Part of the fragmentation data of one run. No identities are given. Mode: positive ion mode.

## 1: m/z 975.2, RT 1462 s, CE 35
271.1 7
272.4 3
353.0 17
354.2 14
409.8 3
447.4 9
448.4 7
528.9 8
530.1 5
623.4 12
634.8 2
704.5 2
773.2 4
793.7 4
799.0 91
800.1 100
813.6 8
814.4 5
901.5 3
931.6 7
943.4 2
958.1 12

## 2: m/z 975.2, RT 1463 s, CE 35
271.2 3
353.2 11
447.1 10
529.1 10
533.3 1
623.3 1
799.0 100
800.0 1

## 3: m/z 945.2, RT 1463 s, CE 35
271.1 17
323.2 6
447.2 11
499.0 11
623.2 1
769.0 100
895.6 1
901.4 2
907.8 2
926.3 3
927.5 1

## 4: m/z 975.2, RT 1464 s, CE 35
271.3 3
353.2 14
354.2 3
366.4 4
447.2 13
448.2 4
529.1 10
530.0 3
543.2 4
623.5 6
624.4 4
709.6 2
799.0 100
800.1 53
806.6 2
813.4 3
912.7 3
932.2 2
943.5 5
951.3 5
957.2 9
958.6 3

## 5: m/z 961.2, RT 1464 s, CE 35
271.3 63
340.4 7
348.3 6
353.2 27
433.2 19
529.2 32
609.2 6
723.2 6
769.8 7
785.1 100
819.7 7
879.7 8
881.6 7
897.2 6
898.4 14
915.7 10
917.3 19
921.8 10
928.5 18
930.4 10
942.2 48
943.4 17

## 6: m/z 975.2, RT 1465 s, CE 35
271.2 4
335.1 1
353.1 11
447.1 9
529.1 10
535.4 1
623.1 2
799.1 100
800.1 1
827.4 2
957.2 1

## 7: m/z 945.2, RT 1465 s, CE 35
271.1 16
323.2 15
354.1 1
447.2 12
499.1 11
623.2 2
634.7 1
767.4 1
769.1 100
770.2 1
899.7 2
901.1 2
912.4 3
926.4 1

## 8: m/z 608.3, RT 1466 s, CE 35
175.2 100
341.2 12
342.3 14
344.8 37
360.4 17
363.2 10
380.7 18
381.3 12
383.4 10
441.2 75
446.3 13
495.3 10
526.5 12
537.3 10
555.2 13
561.4 10
562.3 11
563.1 10
576.1 24
589.2 42
590.2 80
591.4 12

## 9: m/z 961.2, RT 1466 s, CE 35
271.0 70
353.3 20
433.1 12
529.2 28
567.4 13
579.5 12
597.4 20
637.0 12
781.6 16
783.2 13
785.0 100
799.4 13
875.2 13
881.8 12
892.3 15
915.4 14
917.4 24
928.3 57
929.1 22
929.7 20
942.2 18
943.4 32

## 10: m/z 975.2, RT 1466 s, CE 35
270.9 4
317.2 6
353.4 7
447.2 9
448.2 6
529.3 13
530.1 10
623.2 6
624.3 3
665.2 3
771.5 3
781.4 3
785.3 3
798.9 37
800.1 100
821.5 7
839.2 3
932.7 3
943.2 5
944.3 4
957.3 7
958.3 5

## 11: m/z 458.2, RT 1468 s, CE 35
133.1 6
147.2 1
175.2 100
177.2 1
192.1 1
193.0 2
231.0 1
249.0 6
265.3 1
301.1 1
319.1 13
335.2 1
387.2 2
405.2 4
412.2 3
413.3 2
414.2 2
422.9 4
423.5 1
439.5 2
440.3 5
441.1 4

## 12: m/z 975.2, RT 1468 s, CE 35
271.2 3
353.1 16
447.2 11
453.4 2
529.2 11
543.5 2
613.1 2
623.3 4
639.3 2
767.2 2
778.3 5
794.4 2
798.5 29
799.2 100
812.2 2
847.8 3
930.1 2
942.5 4
943.3 3
944.9 3
952.5 2
956.1 4

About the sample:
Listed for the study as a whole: Medicago truncatula, blank sample
Acquired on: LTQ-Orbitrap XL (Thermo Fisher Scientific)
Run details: tissue: shoot; organism: Medicago truncatula; cultivar: Jemalong A17; treatment: Unlabeled
Project: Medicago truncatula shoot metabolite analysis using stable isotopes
